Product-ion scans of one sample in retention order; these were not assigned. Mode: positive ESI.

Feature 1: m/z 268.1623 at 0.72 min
(61.083,37); (105.074,39)
(115.969,41); (121.095,40)
(123.035,37); (133.065,38)
(138.098,40); (143.109,46)
(144.038,49); (145.862,38)
(151.011,51); (151.040,36)
(155.111,43); (156.161,41)
(160.989,38); (166.980,44)
(168.931,36); (170.992,37)
(173.058,35); (176.074,56)
(180.131,42); (189.049,45)
(189.123,40); (192.077,40)
(194.039,44); (195.985,38)
(203.151,39); (204.978,45)
(207.087,35); (213.128,40)
(227.008,38); (245.937,41)
(248.046,43); (249.147,50)
(252.125,38); (268.161,100)

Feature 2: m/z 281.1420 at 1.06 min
(105.034,57); (107.083,56)
(132.959,65); (136.081,59)
(137.028,68); (139.115,77)
(140.047,61); (141.096,48)
(143.085,62); (146.028,54)
(149.022,100); (151.033,49)
(153.063,56); (156.977,47)
(158.078,47); (161.087,78)
(162.953,53); (164.074,72)
(165.066,54); (168.079,61)
(175.059,49); (183.104,65)
(191.177,49); (205.126,54)
(208.989,49); (211.035,59)
(220.873,52); (224.845,48)
(235.103,48); (239.041,58)
(240.948,53); (263.052,53)
(263.123,72); (264.894,65)
(279.078,54); (279.147,72)

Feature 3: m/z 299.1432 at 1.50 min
(94.064,8); (107.046,10)
(112.971,8); (125.100,7)
(126.948,11); (153.087,9)
(153.171,15); (157.014,12)
(157.087,10); (165.087,9)
(167.982,9); (172.987,7)
(174.936,9); (179.063,10)
(181.029,7); (181.084,15)
(182.085,9); (183.068,7)
(183.098,100); (184.102,14)
(185.143,8); (187.088,9)
(191.037,9); (217.074,10)
(219.103,8); (229.014,11)
(235.079,8); (239.062,7)
(241.107,7); (251.131,9)
(258.244,7); (268.185,8)
(297.094,8); (297.127,7)
(297.248,7); (299.147,29)

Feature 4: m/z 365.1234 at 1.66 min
(150.030,34); (153.073,41)
(157.970,29); (165.056,34)
(165.079,26); (167.066,30)
(181.052,79); (181.097,37)
(183.096,100); (187.069,40)
(187.993,26); (188.074,28)
(195.065,28); (195.107,35)
(196.989,31); (199.061,86)
(203.009,26); (203.069,27)
(205.085,57); (207.057,61)
(207.133,29); (209.078,26)
(217.083,28); (227.071,36)
(241.099,29); (244.097,31)
(245.070,41); (247.245,36)
(248.015,30); (264.024,33)
(278.067,29); (283.135,28)
(299.223,33); (349.120,30)
(363.185,31); (363.249,32)

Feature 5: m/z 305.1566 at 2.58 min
(69.905,8); (86.001,7)
(91.055,7); (94.042,29)
(94.056,14); (100.971,7)
(104.881,8); (106.104,7)
(108.929,7); (117.064,9)
(120.041,9); (121.063,8)
(121.117,8); (122.035,85)
(123.040,8); (130.070,8)
(137.060,100); (138.060,12)
(141.051,7); (142.985,7)
(151.057,8); (152.060,15)
(153.067,18); (157.072,10)
(165.069,7); (166.095,7)
(169.061,10); (180.046,7)
(181.063,29); (182.066,7)
(198.079,7); (213.087,8)
(221.065,8); (225.093,7)
(230.253,9); (305.159,39)

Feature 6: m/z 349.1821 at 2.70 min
(59.929,8); (95.009,9)
(99.893,8); (110.036,21)
(110.974,9); (111.039,10)
(125.060,73); (127.043,12)
(128.044,7); (129.066,11)
(133.049,8); (138.033,7)
(139.041,34); (142.069,9)
(149.096,7); (153.054,100)
(154.062,95); (155.033,10)
(167.072,7); (168.990,7)
(170.055,17); (173.099,7)
(177.070,7); (178.066,11)
(179.034,9); (183.080,8)
(185.081,82); (186.083,17)
(187.088,10); (193.048,8)
(202.121,8); (207.072,7)
(211.074,10); (229.102,11)
(274.151,7); (349.183,55)

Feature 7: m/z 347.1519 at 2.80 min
(115.055,25); (123.043,27)
(131.056,33); (132.117,15)
(137.061,24); (141.098,16)
(154.072,24); (155.082,27)
(165.065,27); (168.058,43)
(169.063,23); (177.022,16)
(178.074,37); (179.089,15)
(181.064,18); (183.078,41)
(185.084,35); (190.074,26)
(191.087,33); (197.106,27)
(199.083,25); (205.101,20)
(207.075,23); (209.107,15)
(211.076,100); (221.096,19)
(223.078,22); (225.094,24)
(227.081,17); (229.097,17)
(230.075,15); (234.061,19)
(241.086,15); (243.085,16)
(245.095,16); (257.098,15)

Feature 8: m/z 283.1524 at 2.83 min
(54.904,10); (84.904,11)
(91.052,10); (95.082,9)
(106.067,17); (107.053,9)
(116.984,10); (119.056,12)
(119.092,12); (121.073,13)
(123.080,9); (125.022,11)
(127.040,10); (129.081,12)
(130.074,17); (131.089,11)
(132.055,10); (132.092,9)
(143.004,11); (148.087,12)
(153.052,18); (162.063,10)
(168.081,12); (173.099,10)
(179.153,10); (183.122,11)
(198.123,11); (205.117,13)
(209.115,10); (237.059,10)
(247.123,13); (265.140,36)
(266.142,18); (273.053,12)
(281.132,16); (283.151,100)

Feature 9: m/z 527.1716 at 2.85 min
(113.056,9); (145.071,8)
(157.084,9); (181.050,12)
(190.054,8); (199.815,8)
(203.069,8); (221.080,12)
(245.083,8); (253.097,9)
(253.146,10); (265.104,12)
(265.141,24); (266.146,13)
(267.091,11); (267.120,9)
(267.157,45); (267.222,8)
(268.159,10); (269.137,20)
(281.109,13); (281.136,18)
(283.149,100); (295.122,13)
(311.116,8); (323.120,8)
(325.197,11); (339.142,11)
(339.181,8); (343.178,8)
(383.189,8); (433.296,8)
(448.119,10); (525.288,30)
(525.387,9); (527.170,51)

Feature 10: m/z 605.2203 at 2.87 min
(82.889,9); (95.089,9)
(97.030,7); (111.041,8)
(111.059,7); (137.053,8)
(149.091,9); (175.078,11)
(181.050,7); (187.118,7)
(189.090,9); (193.088,12)
(197.078,7); (199.135,8)
(202.106,7); (211.105,7)
(215.005,7); (219.091,7)
(225.047,7); (259.163,7)
(265.141,26); (283.153,9)
(307.113,7); (308.149,8)
(317.065,7); (321.119,8)
(325.218,7); (329.135,7)
(335.074,7); (343.215,9)
(349.119,15); (365.139,12)
(384.178,7); (469.189,7)
(562.337,7); (605.214,100)

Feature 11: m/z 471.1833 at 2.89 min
(48.965,11); (121.063,11)
(140.049,18); (150.881,11)
(155.072,12); (157.104,10)
(181.050,18); (184.070,11)
(185.044,11); (209.129,11)
(217.056,17); (221.115,14)
(228.160,10); (231.055,10)
(234.086,53); (234.115,11)
(235.091,18); (255.130,17)
(259.077,20); (260.096,12)
(265.139,25); (267.151,24)
(280.126,11); (281.137,20)
(283.116,21); (283.152,100)
(284.153,13); (285.131,10)
(285.163,11); (286.161,15)
(318.091,12); (359.171,10)
(440.169,11); (468.187,15)
(469.176,24); (471.181,45)

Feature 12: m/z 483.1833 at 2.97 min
(123.048,7); (137.058,21)
(147.051,13); (153.052,8)
(163.080,9); (176.080,10)
(181.048,17); (196.018,8)
(205.064,7); (205.098,8)
(209.091,7); (221.098,12)
(222.076,9); (225.104,10)
(237.093,12); (238.102,7)
(239.122,10); (240.080,7)
(241.089,8); (251.129,8)
(255.119,8); (265.091,13)
(267.163,16); (268.103,7)
(279.112,9); (281.134,48)
(282.085,7); (283.118,8)
(283.152,35); (297.166,9)
(297.206,7); (303.085,10)
(322.148,7); (331.071,7)
(481.262,100); (483.183,86)

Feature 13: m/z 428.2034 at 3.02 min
(85.019,11); (90.123,10)
(97.065,11); (98.987,19)
(104.104,22); (115.868,10)
(121.097,11); (125.000,26)
(129.072,11); (133.099,17)
(141.072,13); (144.836,10)
(147.078,12); (156.089,10)
(158.075,11); (159.080,12)
(165.102,11); (166.082,12)
(169.133,11); (173.060,15)
(181.086,11); (182.125,11)
(184.073,100); (186.072,12)
(189.094,16); (193.084,11)
(201.129,10); (205.080,11)
(219.062,12); (220.101,13)
(233.115,19); (267.154,17)
(382.224,11); (410.187,18)
(425.215,17); (428.209,15)

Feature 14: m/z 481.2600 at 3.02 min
(95.087,7); (104.104,7)
(109.018,7); (115.052,7)
(119.060,7); (122.037,7)
(137.059,28); (139.042,7)
(150.083,7); (151.039,9)
(153.054,11); (165.069,8)
(168.071,8); (185.102,7)
(193.066,7); (205.086,18)
(206.089,7); (211.076,9)
(213.058,8); (217.068,7)
(225.085,9); (236.078,7)
(237.090,11); (246.988,7)
(247.095,11); (265.086,9)
(265.145,19); (266.094,7)
(267.100,13); (267.155,35)
(281.137,9); (282.088,9)
(297.116,8); (325.042,7)
(479.221,7); (481.260,100)

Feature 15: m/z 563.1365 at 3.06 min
(123.057,19); (136.040,19)
(159.082,26); (167.070,47)
(181.084,31); (189.052,22)
(195.051,19); (197.118,19)
(203.037,19); (204.081,21)
(205.082,22); (213.043,22)
(219.059,26); (220.031,23)
(249.113,31); (252.077,28)
(261.102,27); (265.142,27)
(267.159,35); (279.117,26)
(280.134,27); (281.139,31)
(283.153,23); (295.094,19)
(295.106,27); (305.081,23)
(305.128,28); (305.185,19)
(307.120,20); (321.134,100)
(322.131,19); (323.142,39)
(325.099,21); (333.167,21)
(337.104,27); (365.089,43)

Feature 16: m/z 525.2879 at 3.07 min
(107.050,2); (108.059,2)
(108.090,2); (125.058,3)
(127.042,2); (132.080,2)
(137.097,2); (149.059,3)
(151.035,3); (154.062,4)
(167.066,2); (167.103,2)
(175.175,2); (181.050,9)
(182.053,3); (187.074,2)
(219.104,4); (235.112,2)
(265.141,5); (267.156,8)
(268.159,2); (281.135,16)
(282.140,4); (283.152,10)
(284.165,2); (291.120,3)
(295.120,2); (295.146,3)
(309.127,2); (312.102,2)
(320.110,3); (323.146,3)
(325.189,3); (349.155,3)
(430.110,2); (525.288,100)

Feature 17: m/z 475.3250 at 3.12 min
(96.057,4); (113.069,4)
(121.062,5); (131.080,3)
(133.106,3); (136.122,3)
(136.988,4); (140.061,4)
(151.036,10); (160.119,4)
(165.092,5); (167.080,4)
(175.086,3); (176.042,4)
(176.127,4); (181.049,14)
(209.170,4); (211.076,6)
(213.108,5); (219.007,4)
(237.085,11); (237.122,5)
(239.105,5); (240.087,4)
(242.856,4); (251.126,4)
(264.117,4); (265.102,4)
(267.153,6); (273.030,4)
(279.132,5); (305.116,4)
(307.131,4); (312.110,4)
(371.160,4); (475.325,100)

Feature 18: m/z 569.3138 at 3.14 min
(123.040,5); (136.010,3)
(140.050,8); (151.038,4)
(151.084,3); (161.057,5)
(163.076,4); (167.067,5)
(173.136,5); (181.051,15)
(182.058,3); (191.058,3)
(193.100,4); (227.081,4)
(265.141,5); (267.153,7)
(268.123,4); (281.137,8)
(293.142,5); (304.227,3)
(307.111,4); (307.150,6)
(309.165,5); (311.143,5)
(311.182,8); (312.187,4)
(323.148,15); (324.151,5)
(325.196,7); (327.136,4)
(341.160,4); (368.212,4)
(418.901,4); (470.155,4)
(567.272,4); (569.314,100)

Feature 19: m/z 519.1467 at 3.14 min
(104.027,14); (119.053,14)
(121.067,16); (122.031,15)
(133.062,20); (140.047,16)
(160.035,16); (161.058,14)
(165.091,19); (165.150,15)
(179.043,15); (181.051,26)
(182.055,14); (182.077,14)
(199.082,16); (201.093,18)
(202.135,16); (218.092,19)
(219.103,37); (221.080,15)
(223.041,15); (230.144,14)
(249.113,16); (263.122,22)
(265.102,29); (265.145,32)
(266.116,15); (266.142,25)
(279.117,30); (281.134,23)
(291.121,32); (307.144,22)
(323.153,24); (323.191,15)
(325.125,18); (519.150,100)

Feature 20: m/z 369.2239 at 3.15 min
(58.090,12); (108.080,13)
(117.063,12); (137.059,12)
(137.098,14); (143.042,15)
(146.050,13); (146.974,12)
(149.093,12); (159.114,13)
(165.058,13); (171.091,13)
(177.107,12); (178.988,12)
(179.073,13); (181.056,13)
(181.091,12); (189.090,12)
(193.128,13); (207.099,13)
(211.066,12); (218.074,12)
(218.134,12); (219.030,13)
(230.990,14); (236.128,13)
(241.127,14); (249.099,15)
(253.174,14); (267.117,13)
(268.029,12); (301.109,12)
(351.187,30); (367.173,39)
(367.210,78); (369.223,100)

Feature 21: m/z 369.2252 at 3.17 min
(76.024,12); (105.060,11)
(121.096,10); (125.986,12)
(134.885,10); (148.051,36)
(149.055,36); (150.060,10)
(153.067,9); (175.109,13)
(179.036,11); (181.133,11)
(187.106,9); (195.101,12)
(201.095,9); (212.139,10)
(218.130,91); (219.131,14)
(220.158,9); (223.094,9)
(234.074,11); (236.136,42)
(237.144,15); (247.085,11)
(248.058,11); (251.090,9)
(259.141,10); (289.739,9)
(292.165,12); (339.185,11)
(349.161,17); (349.190,14)
(351.210,23); (367.176,44)
(367.208,56); (369.221,100)

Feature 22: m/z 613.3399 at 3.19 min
(123.043,4); (137.057,5)
(151.036,10); (171.013,3)
(181.049,13); (181.087,5)
(183.028,3); (207.109,5)
(225.103,4); (265.100,4)
(266.147,3); (267.155,4)
(283.152,4); (291.119,5)
(295.153,4); (297.166,5)
(313.094,5); (313.162,4)
(323.133,4); (339.180,4)
(349.160,5); (351.173,8)
(353.191,16); (354.194,7)
(355.209,9); (356.669,3)
(367.167,6); (367.199,9)
(368.216,4); (369.226,7)
(370.226,6); (392.135,3)
(463.101,4); (568.398,4)
(611.338,4); (613.341,100)

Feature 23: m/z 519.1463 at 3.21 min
(123.042,12); (142.087,13)
(151.036,14); (153.059,13)
(157.051,13); (161.093,12)
(176.121,13); (177.056,12)
(181.051,36); (182.055,14)
(186.102,12); (215.133,12)
(233.086,12); (234.095,12)
(241.151,12); (242.098,13)
(251.118,14); (265.111,20)
(265.142,16); (267.156,34)
(276.127,12); (277.136,18)
(278.119,13); (280.153,12)
(281.137,15); (285.110,13)
(291.120,17); (294.183,12)
(307.147,12); (323.109,15)
(325.109,13); (363.381,13)
(365.150,13); (370.183,12)
(517.251,15); (519.150,100)

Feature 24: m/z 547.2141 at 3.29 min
(107.046,7); (119.084,7)
(127.109,7); (137.095,7)
(145.836,6); (149.058,6)
(153.072,7); (164.816,7)
(165.089,10); (175.114,8)
(177.104,7); (181.048,11)
(192.140,8); (208.078,7)
(217.118,7); (231.071,7)
(249.157,7); (249.935,7)
(265.094,7); (267.157,74)
(268.993,7); (281.156,7)
(282.103,8); (291.119,11)
(291.794,7); (303.121,8)
(305.133,18); (306.143,10)
(307.156,26); (319.156,7)
(332.132,7); (339.079,7)
(357.240,7); (395.208,7)
(450.150,7); (547.212,100)

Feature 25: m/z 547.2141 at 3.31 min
(70.958,7); (121.073,8)
(181.050,16); (181.096,8)
(185.056,7); (194.901,7)
(198.087,7); (209.112,7)
(227.051,8); (227.171,8)
(235.137,8); (245.076,10)
(251.090,9); (253.150,9)
(263.125,7); (264.133,10)
(265.143,12); (267.157,27)
(268.157,9); (281.137,10)
(283.150,12); (284.145,8)
(285.133,100); (286.134,28)
(287.106,15); (291.122,18)
(292.126,8); (293.132,8)
(293.161,11); (305.139,14)
(307.154,18); (309.218,8)
(314.143,8); (319.156,10)
(351.211,10); (545.220,12)

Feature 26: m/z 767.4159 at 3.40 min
(105.072,7); (135.107,7)
(149.055,9); (151.041,9)
(167.071,10); (181.056,8)
(204.966,7); (210.070,7)
(237.077,7); (250.054,7)
(258.073,7); (284.092,9)
(290.070,9); (301.103,7)
(309.166,9); (321.128,7)
(337.110,8); (347.153,8)
(349.164,8); (353.157,9)
(353.189,11); (361.164,9)
(365.150,11); (377.158,11)
(383.161,9); (387.134,7)
(393.190,13); (395.202,100)
(396.205,13); (397.210,7)
(398.222,8); (407.198,7)
(439.224,7); (451.222,8)
(469.232,8); (517.141,7)

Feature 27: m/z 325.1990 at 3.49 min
(97.136,8); (107.053,8)
(109.033,8); (110.067,14)
(115.061,7); (125.020,7)
(125.100,7); (127.038,10)
(129.068,8); (131.081,7)
(132.966,8); (137.133,9)
(144.086,8); (145.100,14)
(153.065,7); (159.077,9)
(161.062,8); (165.071,7)
(169.058,9); (181.052,21)
(181.115,8); (183.103,10)
(209.035,8); (210.991,8)
(225.176,8); (231.020,8)
(233.150,10); (253.158,8)
(255.099,8); (273.053,8)
(277.202,8); (281.048,8)
(287.224,9); (323.150,16)
(323.183,20); (325.198,100)

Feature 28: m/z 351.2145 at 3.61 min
(107.045,10); (112.984,8)
(113.027,10); (114.943,8)
(119.090,8); (120.085,8)
(121.069,8); (125.023,8)
(131.043,7); (139.079,9)
(144.136,8); (147.077,8)
(151.050,10); (161.004,11)
(167.067,14); (177.046,11)
(181.088,8); (182.106,8)
(190.056,8); (193.112,8)
(206.121,8); (217.057,8)
(220.138,8); (233.116,8)
(235.091,19); (237.099,12)
(251.124,11); (254.013,8)
(255.100,12); (277.103,10)
(293.175,16); (310.236,8)
(333.200,21); (349.155,23)
(349.191,16); (351.214,100)

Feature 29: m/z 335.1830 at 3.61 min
(73.051,11); (95.085,7)
(104.997,9); (118.073,10)
(123.044,7); (131.977,7)
(133.028,8); (135.036,7)
(138.066,8); (138.899,7)
(144.024,7); (144.088,8)
(161.059,8); (163.008,10)
(167.069,9); (171.099,8)
(175.128,8); (177.020,7)
(177.038,9); (187.134,10)
(188.858,8); (192.135,8)
(196.057,8); (207.131,8)
(208.107,9); (209.095,8)
(221.077,10); (226.856,8)
(232.116,7); (255.117,9)
(275.128,9); (277.099,8)
(308.215,7); (309.138,7)
(319.174,7); (335.183,100)

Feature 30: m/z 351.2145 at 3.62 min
(74.998,6); (105.073,7)
(107.092,6); (119.045,6)
(120.084,7); (123.077,8)
(124.039,6); (133.100,6)
(144.939,7); (145.109,6)
(147.087,6); (149.101,6)
(158.068,6); (160.077,6)
(160.109,7); (165.093,10)
(171.116,6); (173.113,6)
(177.094,12); (188.088,7)
(204.886,6); (207.087,6)
(209.826,6); (228.143,7)
(233.156,6); (235.093,22)
(236.090,7); (266.082,6)
(291.129,9); (292.083,6)
(333.202,28); (334.214,7)
(349.153,7); (349.182,10)
(349.237,6); (351.214,100)

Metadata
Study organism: Homo sapiens
MS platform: maXis
Preparation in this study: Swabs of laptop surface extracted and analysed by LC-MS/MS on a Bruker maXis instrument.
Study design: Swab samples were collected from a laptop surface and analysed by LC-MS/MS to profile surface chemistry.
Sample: material: laptop surface swab; setting: laptop surface
Title: laptop v3
Tags: Laptop
